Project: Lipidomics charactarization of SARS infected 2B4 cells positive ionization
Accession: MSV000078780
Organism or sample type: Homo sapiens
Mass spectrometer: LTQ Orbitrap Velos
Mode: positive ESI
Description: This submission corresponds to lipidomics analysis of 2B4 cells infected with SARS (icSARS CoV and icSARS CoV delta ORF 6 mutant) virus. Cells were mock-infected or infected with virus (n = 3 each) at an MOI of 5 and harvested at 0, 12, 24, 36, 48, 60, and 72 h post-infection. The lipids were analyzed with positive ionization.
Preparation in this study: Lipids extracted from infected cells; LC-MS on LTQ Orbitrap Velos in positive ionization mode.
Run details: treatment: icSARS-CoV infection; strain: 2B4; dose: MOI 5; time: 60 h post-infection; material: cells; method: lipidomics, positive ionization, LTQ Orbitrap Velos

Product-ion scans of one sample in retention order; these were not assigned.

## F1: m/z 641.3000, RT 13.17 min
```text
{267.2026, 6450}
{339.9509, 2438}
{581.3222, 489}
{585.2533, 623}
{595.2936, 443}
{605.4081, 438}
{606.4137, 503}
{611.3907, 1041}
{622.4241, 479}
{623.3483, 3193}
{624.2585, 9999}
```

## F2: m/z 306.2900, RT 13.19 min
```text
{122.0542, 1332}
{123.0554, 504}
{256.2614, 747}
{257.2514, 9999}
{258.2603, 555}
{287.2611, 3672}
```

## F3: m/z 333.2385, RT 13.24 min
```text
{179.1402, 441}
{203.0607, 454}
{233.1062, 8822}
{245.1975, 473}
{249.1203, 1198}
{251.1568, 612}
{259.1327, 479}
{263.1294, 6293}
{277.1054, 1750}
{287.1639, 1731}
{289.1993, 413}
{291.1011, 776}
{297.2640, 729}
{303.2025, 1720}
{305.1687, 1312}
{314.2485, 998}
{315.1913, 9999}
{316.1522, 633}
```

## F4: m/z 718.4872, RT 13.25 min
```text
{183.9822, 9999}
{577.5380, 6889}
{700.4033, 713}
{701.4427, 2416}
```

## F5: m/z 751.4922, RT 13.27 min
```text
{364.2456, 583}
{365.2374, 485}
{406.9576, 580}
{691.4840, 9999}
{721.2525, 1499}
{733.5073, 529}
{734.4951, 7885}
```

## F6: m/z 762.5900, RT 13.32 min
```text
{184.0015, 9999}
{184.9954, 2780}
{186.0158, 1158}
{577.5089, 5429}
{727.3890, 417}
{744.4388, 519}
{745.4235, 659}
```

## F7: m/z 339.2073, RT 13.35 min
```text
{239.0928, 1704}
{265.1615, 687}
{269.1034, 657}
{277.1510, 1064}
{279.1336, 724}
{283.1209, 9999}
{295.1530, 2527}
{303.2049, 925}
{320.2262, 442}
{321.1980, 3479}
```

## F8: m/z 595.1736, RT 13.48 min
```text
{213.0942, 615}
{331.1548, 729}
{409.1754, 1894}
{410.1850, 701}
{415.2275, 996}
{459.2563, 651}
{475.2931, 521}
{489.2812, 498}
{497.4058, 754}
{501.0803, 744}
{502.1474, 645}
{502.8398, 532}
{535.1858, 1011}
{539.1890, 1279}
{549.2744, 1489}
{551.3472, 648}
{559.4241, 647}
{560.3251, 604}
{565.2747, 2854}
{567.3835, 560}
{577.2447, 9999}
{578.1991, 4519}
{585.8950, 426}
{586.7957, 1298}
```

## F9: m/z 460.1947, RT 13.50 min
```text
{119.0365, 9999}
{119.9139, 571}
{133.0165, 1278}
{135.0257, 2517}
{151.0881, 415}
{185.0063, 1260}
{186.0571, 418}
{201.0852, 527}
{216.0516, 1518}
{265.0556, 2844}
{295.0768, 1481}
{323.1310, 1041}
{366.1523, 8354}
{371.2214, 464}
{383.1746, 3510}
{384.1922, 548}
{393.2418, 442}
{403.2157, 726}
{404.1871, 2614}
{411.3257, 530}
{414.2107, 1778}
{415.1768, 1418}
{442.2620, 2068}
{443.2563, 1571}
```

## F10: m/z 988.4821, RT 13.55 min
```text
{235.0903, 448}
{493.3317, 5078}
{519.2278, 4084}
{569.2849, 431}
{737.4556, 676}
{803.3824, 4536}
{927.6960, 906}
{928.6350, 8974}
{970.6447, 1346}
{971.6057, 9999}
```

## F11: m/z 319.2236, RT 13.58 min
```text
{221.1225, 1852}
{249.1246, 9999}
{263.0864, 839}
{273.2102, 700}
{291.1951, 964}
{301.1685, 2646}
```

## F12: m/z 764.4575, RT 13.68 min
```text
{156.9740, 2289}
{271.0317, 4709}
{385.0293, 1256}
{499.2555, 412}
{623.5164, 1033}
{704.4908, 1323}
{729.3784, 9999}
{747.5015, 2761}
```

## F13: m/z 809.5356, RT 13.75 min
```text
{121.0645, 599}
{131.0701, 696}
{133.0856, 5395}
{146.9807, 743}
{147.0798, 494}
{165.0909, 726}
{177.1115, 1262}
{184.0729, 9999}
{185.0763, 903}
{247.2050, 2461}
{273.2210, 465}
{291.2310, 3855}
```

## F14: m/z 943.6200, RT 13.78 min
```text
{882.7336, 1030}
{883.6241, 9604}
{926.5884, 9999}
{927.2494, 448}
```

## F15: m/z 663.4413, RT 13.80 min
```text
{103.0387, 2242}
{121.0644, 1920}
{131.0699, 823}
{133.0855, 9999}
{147.0799, 945}
{165.0905, 2920}
{175.0964, 662}
{177.1115, 2304}
{191.1063, 777}
{209.1166, 906}
{211.1327, 470}
{233.1893, 3464}
{259.2058, 588}
{277.2154, 6860}
{321.2412, 725}
{439.1990, 441}
{495.2637, 2890}
{551.3255, 1351}
```

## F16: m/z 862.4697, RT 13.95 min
```text
{677.6057, 895}
{827.4370, 9999}
{844.5147, 706}
{845.5310, 837}
```

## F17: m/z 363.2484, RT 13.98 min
```text
{233.1355, 457}
{293.1666, 2842}
{303.2232, 9999}
{331.2212, 1467}
{345.1711, 597}
```

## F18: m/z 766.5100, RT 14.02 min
```text
{625.5630, 1517}
{705.5159, 575}
{706.5049, 7197}
{748.6971, 402}
{749.4907, 9999}
```

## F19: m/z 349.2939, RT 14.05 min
```text
{89.0756, 553}
{131.0504, 3310}
{149.0686, 438}
{215.1545, 5878}
{233.1586, 592}
{273.2059, 9999}
{279.1486, 449}
{291.2173, 753}
{331.2250, 1138}
```

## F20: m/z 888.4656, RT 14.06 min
```text
{419.2219, 1047}
{493.2535, 9999}
{569.3127, 911}
{703.3878, 4377}
{737.2935, 3220}
{777.4054, 7377}
{870.6894, 426}
{871.4685, 959}
```

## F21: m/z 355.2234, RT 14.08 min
```text
{199.0296, 2900}
{255.1228, 9999}
{299.1435, 5029}
{337.2118, 447}
```

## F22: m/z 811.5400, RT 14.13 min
```text
{750.5670, 1209}
{751.5380, 9999}
{793.6075, 3276}
{794.5255, 8661}
{795.2587, 441}
```

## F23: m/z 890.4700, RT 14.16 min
```text
{420.2661, 669}
{421.2635, 402}
{493.3190, 4704}
{494.2576, 8730}
{495.2764, 6816}
{570.3512, 405}
{571.3850, 505}
{703.3950, 742}
{704.4525, 1828}
{705.4075, 5971}
{737.5848, 496}
{738.3605, 1150}
{739.3638, 3945}
{778.4351, 3091}
{779.4357, 9999}
{803.6171, 461}
{855.5654, 1897}
{872.5499, 1960}
{873.5833, 4004}
```

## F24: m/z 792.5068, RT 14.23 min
```text
{184.0049, 603}
{607.5759, 1056}
{651.5574, 3523}
{749.5036, 9999}
```

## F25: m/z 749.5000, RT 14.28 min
```text
{175.0496, 657}
{177.0500, 1099}
{184.0195, 794}
{219.1577, 568}
{221.0604, 709}
{235.0796, 561}
{247.1942, 578}
{255.1260, 440}
{265.1127, 887}
{279.1105, 428}
{291.1968, 3752}
{299.1318, 584}
{309.1342, 1243}
{317.2079, 579}
{335.2158, 2383}
{343.1832, 436}
{353.1754, 1257}
{364.2589, 1926}
{365.2457, 1517}
{379.2661, 447}
{385.2630, 565}
{386.2599, 895}
{397.2123, 867}
{425.2852, 424}
{441.2444, 888}
{469.3497, 411}
{485.3036, 791}
{529.3812, 801}
{573.4142, 553}
{617.4388, 919}
{623.3927, 1784}
{661.4643, 2311}
{705.5042, 3774}
{706.5095, 9999}
{731.4318, 1665}
```

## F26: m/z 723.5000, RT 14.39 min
```text
{662.5421, 594}
{663.4775, 4387}
{705.7319, 1368}
{706.4807, 9999}
```

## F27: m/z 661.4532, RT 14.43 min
```text
{175.0389, 1432}
{177.0668, 3159}
{191.0692, 593}
{219.0887, 881}
{221.0789, 1655}
{235.0938, 1557}
{247.1755, 1129}
{255.1309, 1361}
{265.1374, 1970}
{273.1977, 738}
{279.1114, 1262}
{291.2065, 9999}
{299.1580, 1164}
{309.1564, 2252}
{317.2311, 1410}
{323.1790, 1163}
{335.2314, 6860}
{343.1888, 1042}
{353.2191, 1783}
{361.2603, 476}
{379.1794, 1120}
{397.2378, 1192}
{423.3163, 669}
{425.3144, 610}
{441.3054, 1378}
{447.3075, 688}
{467.2847, 860}
{469.3438, 818}
{485.3492, 1008}
{529.4006, 1747}
{535.3297, 6108}
{555.3900, 1059}
{573.4147, 5834}
{617.4368, 7109}
{618.4514, 5786}
{643.4789, 1465}
```

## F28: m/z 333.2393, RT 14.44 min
```text
{233.1344, 2749}
{247.1657, 492}
{249.2188, 495}
{263.1513, 6537}
{270.2930, 400}
{275.1886, 656}
{277.1321, 1487}
{287.1637, 1057}
{291.1480, 550}
{297.1831, 620}
{303.1975, 3471}
{305.1816, 688}
{314.2780, 1582}
{315.2052, 9999}
{316.1920, 428}
```

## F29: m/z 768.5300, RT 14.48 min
```text
{627.5745, 1404}
{708.5115, 780}
{750.5871, 4292}
{751.5064, 9999}
```

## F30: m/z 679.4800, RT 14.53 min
```text
{619.4500, 1566}
{661.5406, 4548}
{662.4320, 9999}
```
